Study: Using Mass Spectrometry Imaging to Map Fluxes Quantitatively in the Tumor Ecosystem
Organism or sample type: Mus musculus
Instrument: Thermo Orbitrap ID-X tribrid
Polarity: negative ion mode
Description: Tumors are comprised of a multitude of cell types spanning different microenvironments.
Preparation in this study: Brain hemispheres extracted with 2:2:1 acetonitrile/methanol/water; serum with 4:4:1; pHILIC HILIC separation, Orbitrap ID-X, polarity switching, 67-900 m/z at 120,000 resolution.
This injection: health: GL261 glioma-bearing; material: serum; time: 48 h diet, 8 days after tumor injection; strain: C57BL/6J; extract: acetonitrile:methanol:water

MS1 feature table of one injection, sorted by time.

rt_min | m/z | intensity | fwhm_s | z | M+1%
6.52 | 318.130 | 3.6e3 | 9 | - | -
6.52 | 483.171 | 3.0e3 | 9 | - | -
6.56 | 174.957 | 2.9e4 | 28 | - | -
6.56 | 156.946 | 2.0e4 | 28 | - | -
6.56 | 174.041 | 1.9e4 | 13 | 1 | 18
6.56 | 710.818 | 1.2e4 | 13 | 2 | 82
6.56 | 142.051 | 1.2e4 | 11 | - | -
6.56 | 328.113 | 1.1e4 | 9 | 1 | 24
6.56 | 174.042 | 1.1e4 | 11 | - | -
6.56 | 176.047 | 8.6e3 | 13 | - | -
6.56 | 175.044 | 8.3e3 | 9 | - | -
6.56 | 178.054 | 7.7e3 | 9 | - | -
6.56 | 177.051 | 6.6e3 | 13 | - | -
6.56 | 143.036 | 5.3e3 | 24 | - | -
6.56 | 300.081 | 5.2e3 | 9 | - | -
6.56 | 113.037 | 5.0e3 | 13 | - | -
6.56 | 145.067 | 4.8e3 | 13 | - | -
6.56 | 147.073 | 3.9e3 | 9 | - | -
6.56 | 68.996 | 3.1e3 | 31 | - | -
6.56 | 145.068 | 3.0e3 | 9 | - | -
6.56 | 458.181 | 2.8e3 | 9 | - | -
6.56 | 117.056 | 2.6e3 | 31 | - | -
6.59 | 133.034 | 1.1e5 | 11 | - | -
6.59 | 134.037 | 4.2e4 | 11 | 1 | 11
6.59 | 145.066 | 1.3e4 | 11 | - | -
6.59 | 135.040 | 1.2e4 | 11 | - | -
6.59 | 299.098 | 1.1e4 | 11 | - | -
6.59 | 113.036 | 8.9e3 | 11 | - | -
6.59 | 246.006 | 7.8e3 | 9 | - | -
6.59 | 154.064 | 6.8e3 | 13 | - | -
6.59 | 182.043 | 6.0e3 | 11 | - | -
6.59 | 112.988 | 4.0e3 | 44 | - | -
6.59 | 104.044 | 3.3e3 | 52 | - | -
6.59 | 182.045 | 2.7e3 | 9 | - | -
6.59 | 114.021 | 2.6e3 | 11 | - | -
6.63 | 124.008 | 9.2e4 | 11 | - | -
6.63 | 225.027 | 1.6e4 | 11 | - | -
6.63 | 94.983 | 1.6e4 | 33 | - | -
6.63 | 79.957 | 1.4e4 | 13 | - | -
6.63 | 305.012 | 1.4e4 | 9 | - | -
6.63 | 305.996 | 8.7e3 | 11 | - | -
6.63 | 76.971 | 8.3e3 | 11 | - | -
6.63 | 228.037 | 7.8e3 | 11 | - | -
6.63 | 114.020 | 4.5e3 | 15 | - | -
6.63 | 334.027 | 4.1e3 | 11 | - | -
6.63 | 239.023 | 4.1e3 | 11 | - | -
6.63 | 78.967 | 3.8e3 | 50 | - | -
6.63 | 131.049 | 3.6e3 | 13 | - | -
6.63 | 160.065 | 3.5e3 | 13 | - | -
6.63 | 94.984 | 2.8e3 | 35 | - | -
6.67 | 474.844 | 7.3e3 | 31 | 1 | 36
6.67 | 115.041 | 5.3e3 | 15 | - | -
6.67 | 294.890 | 3.9e3 | 35 | - | -
6.67 | 228.039 | 3.8e3 | 9 | - | -
6.67 | 414.879 | 3.1e3 | 22 | - | -
6.67 | 115.077 | 2.8e3 | 35 | - | -
6.70 | 96.978 | 3.2e4 | 26 | - | -
6.70 | 143.035 | 1.7e4 | 13 | - | -
6.70 | 235.954 | 1.6e4 | 18 | - | -
6.70 | 335.011 | 1.5e4 | 11 | - | -
6.70 | 173.958 | 1.5e4 | 18 | 1 | 11
6.70 | 155.947 | 1.3e4 | 20 | - | -
6.70 | 292.892 | 1.3e4 | 15 | - | -
6.70 | 167.066 | 1.0e4 | 11 | - | -
6.70 | 194.942 | 1.0e4 | 22 | - | -
6.70 | 165.059 | 9.9e3 | 11 | - | -
6.70 | 76.971 | 9.7e3 | 22 | - | -
6.70 | 212.965 | 7.5e3 | 9 | - | -
6.70 | 382.101 | 6.2e3 | 11 | - | -
6.70 | 99.926 | 4.9e3 | 26 | - | -
6.70 | 128.036 | 4.7e3 | 26 | - | -
6.70 | 94.984 | 4.0e3 | 46 | - | -
6.70 | 370.869 | 3.9e3 | 18 | - | -
6.70 | 167.067 | 3.7e3 | 11 | - | -
6.70 | 272.886 | 3.4e3 | 26 | - | -
6.70 | 112.040 | 3.3e3 | 24 | - | -
6.70 | 233.924 | 3.2e3 | 18 | - | -
6.70 | 313.931 | 3.1e3 | 15 | - | -
6.70 | 198.954 | 3.1e3 | 44 | - | -
6.70 | 112.041 | 3.1e3 | 11 | - | -
6.70 | 164.056 | 2.9e3 | 9 | - | -
6.74 | 194.907 | 1.0e5 | 13 | 1 | 3
6.74 | 174.017 | 9.1e4 | 9 | - | -
6.74 | 116.929 | 6.0e4 | 13 | - | -
6.74 | 95.980 | 5.8e4 | 43 | - | -
6.74 | 232.925 | 3.1e4 | 15 | - | -
6.74 | 326.962 | 2.3e4 | 9 | - | -
6.74 | 248.984 | 1.6e4 | 11 | - | -
6.74 | 194.940 | 1.6e4 | 22 | - | -
6.74 | 172.010 | 1.5e4 | 9 | - | -
6.74 | 212.963 | 1.4e4 | 9 | - | -
6.74 | 310.903 | 1.0e4 | 13 | - | -
6.74 | 329.972 | 9.3e3 | 11 | - | -
6.74 | 99.045 | 8.4e3 | 13 | - | -
6.74 | 251.994 | 8.0e3 | 9 | - | -
6.74 | 215.973 | 7.3e3 | 9 | - | -
6.74 | 341.109 | 6.3e3 | 22 | - | -
6.74 | 77.970 | 6.0e3 | 52 | - | -
6.74 | 176.929 | 5.8e3 | 22 | - | -
6.74 | 312.901 | 5.1e3 | 22 | - | -
6.74 | 195.906 | 4.8e3 | 22 | - | -
6.74 | 156.030 | 4.5e3 | 9 | - | -
6.74 | 190.018 | 4.4e3 | 15 | - | -
6.74 | 73.030 | 4.3e3 | 13 | - | -
6.74 | 234.932 | 4.2e3 | 20 | - | -
6.74 | 251.997 | 4.0e3 | 9 | - | -
6.74 | 414.877 | 3.9e3 | 33 | - | -
6.74 | 166.062 | 3.7e3 | 7 | - | -
6.74 | 154.952 | 3.4e3 | 15 | - | -
6.74 | 293.891 | 3.4e3 | 11 | - | -
6.74 | 215.975 | 3.4e3 | 9 | - | -
6.74 | 208.935 | 3.2e3 | 22 | - | -
6.74 | 300.049 | 3.2e3 | 9 | - | -
6.74 | 236.929 | 2.8e3 | 18 | - | -
6.78 | 235.956 | 1.2e4 | 18 | - | -
6.78 | 200.973 | 1.1e4 | 11 | - | -
6.78 | 166.016 | 9.7e3 | 11 | - | -
6.78 | 272.883 | 5.4e3 | 18 | - | -
6.78 | 166.029 | 4.4e3 | 9 | - | -
6.78 | 328.028 | 3.5e3 | 18 | - | -
6.78 | 406.903 | 2.9e3 | 35 | - | -
6.78 | 99.046 | 2.8e3 | 13 | - | -
6.78 | 173.425 | 2.8e3 | 22 | - | -
6.78 | 208.937 | 2.7e3 | 15 | - | -
6.78 | 221.157 | 2.5e3 | 44 | - | -
6.78 | 234.935 | 2.5e3 | 15 | - | -
6.78 | 135.975 | 2.5e3 | 24 | - | -
6.78 | 279.001 | 2.5e3 | 9 | - | -
6.81 | 278.002 | 9.2e4 | 9 | 1 | 7
6.81 | 91.031 | 3.9e4 | 33 | - | -
6.81 | 145.014 | 3.4e4 | 13 | - | -
6.81 | 166.015 | 2.9e4 | 11 | - | -
6.81 | 74.025 | 2.1e4 | 11 | - | -
6.81 | 234.924 | 1.4e4 | 41 | - | -
6.81 | 231.060 | 6.4e3 | 9 | - | -
6.81 | 299.983 | 5.8e3 | 9 | - | -
6.81 | 221.951 | 5.5e3 | 13 | - | -
6.81 | 135.974 | 5.1e3 | 31 | - | -
6.81 | 355.978 | 4.4e3 | 9 | - | -
6.81 | 221.954 | 3.8e3 | 11 | - | -
6.81 | 193.037 | 3.8e3 | 22 | - | -
6.81 | 194.039 | 3.7e3 | 18 | - | -
6.81 | 122.025 | 3.7e3 | 15 | - | -
6.81 | 253.053 | 3.0e3 | 9 | - | -
6.81 | 196.046 | 2.9e3 | 20 | - | -
6.81 | 136.007 | 2.8e3 | 9 | - | -
6.81 | 144.028 | 2.8e3 | 9 | - | -
6.81 | 200.969 | 2.8e3 | 9 | - | -
6.85 | 154.063 | 8.0e4 | 22 | 1 | 3
6.85 | 101.025 | 5.6e4 | 13 | - | -
6.85 | 274.105 | 1.3e4 | 11 | - | -
6.85 | 276.111 | 9.9e3 | 11 | - | -
6.85 | 275.108 | 8.6e3 | 11 | - | -
6.85 | 277.115 | 7.6e3 | 11 | 1 | 29
6.85 | 104.037 | 7.4e3 | 9 | - | -
6.85 | 229.012 | 7.1e3 | 11 | - | -
6.85 | 107.045 | 7.1e3 | 11 | - | -
6.85 | 275.111 | 6.1e3 | 11 | - | -
6.85 | 130.023 | 5.7e3 | 11 | - | -
6.85 | 278.118 | 4.6e3 | 9 | - | -
6.85 | 229.014 | 4.5e3 | 20 | - | -
6.85 | 277.117 | 4.1e3 | 9 | - | -
6.85 | 217.061 | 3.9e3 | 11 | - | -
6.85 | 276.931 | 2.5e3 | 44 | - | -
6.89 | 129.020 | 5.5e4 | 11 | 1 | 6
6.89 | 150.040 | 4.4e4 | 9 | - | -
6.89 | 214.049 | 2.0e4 | 11 | 1 | 20
6.89 | 116.073 | 1.2e4 | 18 | - | -
6.89 | 214.051 | 1.1e4 | 11 | - | -
6.89 | 89.026 | 1.1e4 | 18 | - | -
6.89 | 147.033 | 1.0e4 | 11 | - | -
6.89 | 151.043 | 9.2e3 | 11 | - | -
6.89 | 147.034 | 6.4e3 | 11 | - | -
6.89 | 217.059 | 6.3e3 | 11 | - | -
6.89 | 168.991 | 5.8e3 | 11 | - | -
6.89 | 193.035 | 5.7e3 | 24 | - | -
6.89 | 91.024 | 4.6e3 | 13 | - | -
6.89 | 112.988 | 4.4e3 | 22 | - | -
6.89 | 253.050 | 3.9e3 | 11 | - | -
6.89 | 196.939 | 3.7e3 | 15 | - | -
6.89 | 152.047 | 3.3e3 | 9 | - | -
6.89 | 324.945 | 2.5e3 | 9 | - | -
6.92 | 92.035 | 1.5e5 | 11 | - | -
6.92 | 85.030 | 3.9e4 | 11 | - | -
6.92 | 230.997 | 1.7e4 | 15 | - | -
6.92 | 234.926 | 6.6e3 | 39 | - | -
6.92 | 146.022 | 5.4e3 | 9 | - | -
6.92 | 225.102 | 3.7e3 | 11 | - | -
6.92 | 75.963 | 3.7e3 | 22 | - | -
6.92 | 258.038 | 3.7e3 | 11 | - | -
6.92 | 166.958 | 3.5e3 | 20 | - | -
6.92 | 320.995 | 3.4e3 | 11 | - | -
6.92 | 100.986 | 3.2e3 | 31 | - | -
6.92 | 176.044 | 3.1e3 | 18 | - | -
6.92 | 306.079 | 2.5e3 | 22 | - | -
6.96 | 102.028 | 1.0e5 | 11 | - | -
6.96 | 103.032 | 2.4e4 | 9 | - | -
6.96 | 318.980 | 1.4e4 | 11 | 1 | 25
6.96 | 150.031 | 1.1e4 | 9 | - | -
6.96 | 225.099 | 8.6e3 | 11 | - | -
6.96 | 166.996 | 6.3e3 | 9 | - | -
6.96 | 261.001 | 5.6e3 | 13 | - | -
6.96 | 226.103 | 4.3e3 | 11 | - | -
6.96 | 80.965 | 3.0e3 | 24 | - | -
7.00 | 260.999 | 1.7e4 | 9 | - | -
7.00 | 105.936 | 1.2e4 | 20 | - | -
7.00 | 166.056 | 9.3e3 | 15 | - | -
7.00 | 93.009 | 5.3e3 | 15 | - | -
7.00 | 177.098 | 4.7e3 | 9 | - | -
7.00 | 253.032 | 3.6e3 | 9 | - | -
7.00 | 149.039 | 3.2e3 | 11 | - | -
7.00 | 107.935 | 2.6e3 | 26 | - | -
7.03 | 240.020 | 1.8e4 | 11 | 1 | 18
7.03 | 172.960 | 1.1e4 | 9 | - | -
7.03 | 358.976 | 6.5e3 | 9 | - | -
7.03 | 105.048 | 6.2e3 | 18 | - | -
7.03 | 210.029 | 6.2e3 | 9 | - | -
7.03 | 120.012 | 4.7e3 | 11 | - | -
7.07 | 314.881 | 5.7e4 | 9 | - | -
7.07 | 336.995 | 4.2e4 | 9 | - | -
7.07 | 234.914 | 2.3e4 | 9 | - | -
7.07 | 252.924 | 1.1e4 | 9 | - | -
7.07 | 272.066 | 1.0e4 | 9 | - | -
7.07 | 374.848 | 5.8e3 | 9 | - | -
7.07 | 182.999 | 5.3e3 | 22 | - | -
7.07 | 255.226 | 4.5e3 | 40 | - | -
7.07 | 410.180 | 2.7e3 | 9 | - | -
7.11 | 818.857 | 7.6e4 | 13 | 2 | 90
7.11 | 156.948 | 9.1e3 | 37 | - | -
7.11 | 182.997 | 6.8e3 | 57 | - | -
7.11 | 408.924 | 6.1e3 | 11 | - | -
7.11 | 434.970 | 5.4e3 | 13 | - | -
7.11 | 352.891 | 5.4e3 | 20 | - | -
7.11 | 255.227 | 3.8e3 | 9 | - | -
7.11 | 255.913 | 3.7e3 | 16 | - | -
7.11 | 411.183 | 3.4e3 | 11 | - | -
7.11 | 409.928 | 3.2e3 | 9 | - | -
7.11 | 411.684 | 3.0e3 | 18 | - | -
7.11 | 326.990 | 2.6e3 | 11 | - | -
7.14 | 158.926 | 2.3e4 | 11 | - | -
7.14 | 545.569 | 1.6e4 | 11 | 3 | 107
7.14 | 130.089 | 6.6e3 | 11 | - | -
7.14 | 294.928 | 5.5e3 | 9 | - | -
7.14 | 867.844 | 5.5e3 | 11 | 2 | 140
7.14 | 292.916 | 5.2e3 | 11 | - | -
7.14 | 409.175 | 4.2e3 | 11 | 2 | 58
7.14 | 870.354 | 3.9e3 | 13 | 2 | 133
7.14 | 410.930 | 3.5e3 | 15 | - | -
7.14 | 194.954 | 3.3e3 | 13 | - | -
7.14 | 410.679 | 3.2e3 | 15 | - | -
7.14 | 511.886 | 2.5e3 | 16 | - | -
7.18 | 512.825 | 1.4e5 | 9 | 1 | 2
7.18 | 610.802 | 1.1e5 | 9 | - | -
7.18 | 414.848 | 5.6e4 | 11 | - | -
7.18 | 196.896 | 5.4e4 | 13 | 1 | 3
7.18 | 488.879 | 3.7e4 | 9 | - | -
7.18 | 586.856 | 1.3e4 | 9 | - | -
7.18 | 203.947 | 1.3e4 | 9 | - | -
7.18 | 510.861 | 1.2e4 | 13 | - | -
7.18 | 140.012 | 1.2e4 | 16 | - | -
7.18 | 768.332 | 1.2e4 | 13 | 2 | 93
7.18 | 432.857 | 1.1e4 | 13 | - | -
7.18 | 572.791 | 1.1e4 | 13 | - | -
7.18 | 652.758 | 1.0e4 | 9 | - | -
7.18 | 632.784 | 9.0e3 | 13 | - | -
7.18 | 644.910 | 8.7e3 | 9 | - | -
7.18 | 608.838 | 7.6e3 | 11 | - | -
7.18 | 370.911 | 7.1e3 | 13 | - | -
7.18 | 301.924 | 7.0e3 | 9 | - | -
7.18 | 554.781 | 4.3e3 | 11 | - | -
7.18 | 98.974 | 4.2e3 | 13 | - | -
7.18 | 706.815 | 3.8e3 | 9 | - | -
7.18 | 197.895 | 3.6e3 | 13 | - | -
7.18 | 742.887 | 3.6e3 | 9 | - | -
7.18 | 468.889 | 3.5e3 | 11 | - | -
7.18 | 730.760 | 3.1e3 | 9 | - | -
7.18 | 766.831 | 2.7e3 | 9 | - | -
7.18 | 282.255 | 2.7e3 | 91 | - | -
7.18 | 514.561 | 2.7e3 | 9 | - | -
7.22 | 134.018 | 1.2e5 | 11 | 1 | 4
7.22 | 196.895 | 4.0e4 | 15 | 1 | 5
7.22 | 394.848 | 2.4e4 | 18 | 1 | 11
7.22 | 412.883 | 2.1e4 | 16 | - | -
7.22 | 105.970 | 1.7e4 | 11 | - | -
7.22 | 474.814 | 1.5e4 | 16 | - | -
7.22 | 534.807 | 1.3e4 | 18 | - | -
7.22 | 158.927 | 8.3e3 | 13 | - | -
7.22 | 272.934 | 8.0e3 | 20 | - | -
7.22 | 203.949 | 5.4e3 | 13 | - | -
7.22 | 105.971 | 4.6e3 | 24 | - | -
7.22 | 255.244 | 4.4e3 | 33 | - | -
7.22 | 78.963 | 3.7e3 | 11 | - | -
7.22 | 668.856 | 3.4e3 | 11 | - | -
7.22 | 308.058 | 2.9e3 | 44 | - | -
7.22 | 513.892 | 2.9e3 | 9 | - | -
7.22 | 237.991 | 2.8e3 | 18 | - | -
7.22 | 237.902 | 2.6e3 | 16 | - | -
7.25 | 115.004 | 9.6e4 | 7 | - | -
7.25 | 314.906 | 1.2e4 | 24 | - | -
7.25 | 216.931 | 7.5e3 | 38 | - | -
7.25 | 140.013 | 6.3e3 | 11 | - | -
7.25 | 296.870 | 5.0e3 | 24 | - | -
7.25 | 137.027 | 4.8e3 | 7 | - | -
7.25 | 534.781 | 3.3e3 | 16 | - | -
7.25 | 532.842 | 3.1e3 | 16 | - | -
7.25 | 674.740 | 2.6e3 | 11 | - | -
7.29 | 230.991 | 1.9e4 | 9 | 1 | 26
7.29 | 230.993 | 1.4e4 | 13 | 1 | 21
7.29 | 96.972 | 1.1e4 | 40 | - | -
7.29 | 496.796 | 5.1e3 | 16 | - | -
7.29 | 333.060 | 3.5e3 | 9 | - | -
7.29 | 272.947 | 3.3e3 | 11 | - | -
7.29 | 594.773 | 2.7e3 | 20 | - | -
7.33 | 356.862 | 1.4e4 | 20 | - | -
7.33 | 336.888 | 5.2e3 | 27 | - | -
7.33 | 198.918 | 4.6e3 | 44 | - | -
7.33 | 476.821 | 3.9e3 | 16 | - | -
7.33 | 314.893 | 3.4e3 | 20 | - | -
7.33 | 434.865 | 3.3e3 | 22 | - | -
7.33 | 118.014 | 2.8e3 | 9 | - | -
7.33 | 616.756 | 2.6e3 | 9 | - | -
7.37 | 416.829 | 5.1e3 | 18 | - | -
7.37 | 71.014 | 3.6e3 | 11 | - | -
7.40 | 135.030 | 3.5e4 | 11 | 1 | 10
7.40 | 133.017 | 3.2e4 | 16 | - | -
7.40 | 276.895 | 1.5e4 | 29 | - | -
7.40 | 207.017 | 1.3e4 | 9 | 1 | 25
7.40 | 213.035 | 8.7e3 | 11 | - | -
7.40 | 139.043 | 7.3e3 | 13 | - | -
7.40 | 154.949 | 4.3e3 | 11 | - | -
7.40 | 213.037 | 4.2e3 | 11 | - | -
7.40 | 139.045 | 4.2e3 | 13 | - | -
7.40 | 210.025 | 3.9e3 | 9 | - | -
7.40 | 236.988 | 3.3e3 | 11 | - | -
7.40 | 198.920 | 3.1e3 | 27 | - | -
7.40 | 162.985 | 2.7e3 | 15 | - | -
7.40 | 140.917 | 2.7e3 | 60 | - | -
7.44 | 174.948 | 1.1e5 | 20 | - | -
7.44 | 179.056 | 3.5e4 | 11 | 1 | 6
7.44 | 234.914 | 3.3e4 | 18 | - | -
7.44 | 252.925 | 2.4e4 | 22 | - | -
7.44 | 207.015 | 2.1e4 | 11 | 1 | 16
7.44 | 216.928 | 1.2e4 | 38 | - | -
7.44 | 312.891 | 7.5e3 | 29 | - | -
7.44 | 185.076 | 7.1e3 | 11 | - | -
7.44 | 330.902 | 7.0e3 | 27 | - | -
7.44 | 277.033 | 6.2e3 | 11 | - | -
7.44 | 396.855 | 5.9e3 | 20 | - | -
7.44 | 185.078 | 5.8e3 | 9 | - | -
7.44 | 259.022 | 4.9e3 | 16 | - | -
7.44 | 299.015 | 4.5e3 | 11 | - | -
7.44 | 392.893 | 4.3e3 | 29 | - | -
7.44 | 252.039 | 3.8e3 | 31 | - | -
7.44 | 298.877 | 3.3e3 | 29 | - | -
7.44 | 354.873 | 3.2e3 | 24 | - | -
7.44 | 205.035 | 3.0e3 | 13 | - | -
7.44 | 138.040 | 2.9e3 | 11 | - | -
7.48 | 234.926 | 8.4e3 | 11 | - | -
7.48 | 156.936 | 7.1e3 | 20 | - | -
7.48 | 115.005 | 6.9e3 | 16 | - | -
7.48 | 99.926 | 4.0e3 | 22 | - | -
7.48 | 183.947 | 3.6e3 | 22 | - | -
7.48 | 101.061 | 3.3e3 | 18 | - | -
7.48 | 161.047 | 3.1e3 | 40 | - | -
7.48 | 68.996 | 2.9e3 | 9 | - | -
7.48 | 156.938 | 2.8e3 | 46 | - | -
7.48 | 137.968 | 2.7e3 | 86 | - | -
7.51 | 116.929 | 7.1e4 | 38 | - | -
7.51 | 91.031 | 3.2e4 | 9 | - | -
7.51 | 194.906 | 2.7e4 | 35 | - | -
7.51 | 122.907 | 7.1e3 | 27 | - | -
7.51 | 99.926 | 6.4e3 | 47 | - | -
7.51 | 118.951 | 5.5e3 | 44 | - | -
7.51 | 96.972 | 5.3e3 | 20 | - | -
7.51 | 272.936 | 4.2e3 | 24 | - | -
7.51 | 117.929 | 2.5e3 | 33 | - | -
7.55 | 276.898 | 8.5e3 | 27 | - | -
7.55 | 158.944 | 6.4e3 | 38 | - | -
7.55 | 246.992 | 5.8e3 | 13 | - | -
7.55 | 173.957 | 5.4e3 | 33 | - | -
7.55 | 194.942 | 5.0e3 | 29 | - | -
7.55 | 246.994 | 3.8e3 | 13 | - | -
7.55 | 112.052 | 3.7e3 | 53 | - | -
7.55 | 434.850 | 3.0e3 | 29 | - | -
7.55 | 158.946 | 3.0e3 | 40 | - | -
7.55 | 105.960 | 2.9e3 | 49 | - | -
7.55 | 178.918 | 2.8e3 | 31 | - | -
7.55 | 118.952 | 2.8e3 | 58 | - | -
7.55 | 252.042 | 2.8e3 | 29 | - | -
7.55 | 262.032 | 2.6e3 | 16 | - | -
7.55 | 238.913 | 2.6e3 | 38 | - | -
7.59 | 194.908 | 1.2e4 | 40 | - | -
7.59 | 237.124 | 8.7e3 | 47 | - | -
7.59 | 314.890 | 7.4e3 | 35 | - | -
7.59 | 196.929 | 6.4e3 | 38 | - | -
7.59 | 256.896 | 4.6e3 | 40 | - | -
7.59 | 136.962 | 4.6e3 | 27 | - | -
7.59 | 76.971 | 4.3e3 | 33 | - | -
7.59 | 232.927 | 3.7e3 | 33 | - | -
7.59 | 238.910 | 3.7e3 | 33 | - | -
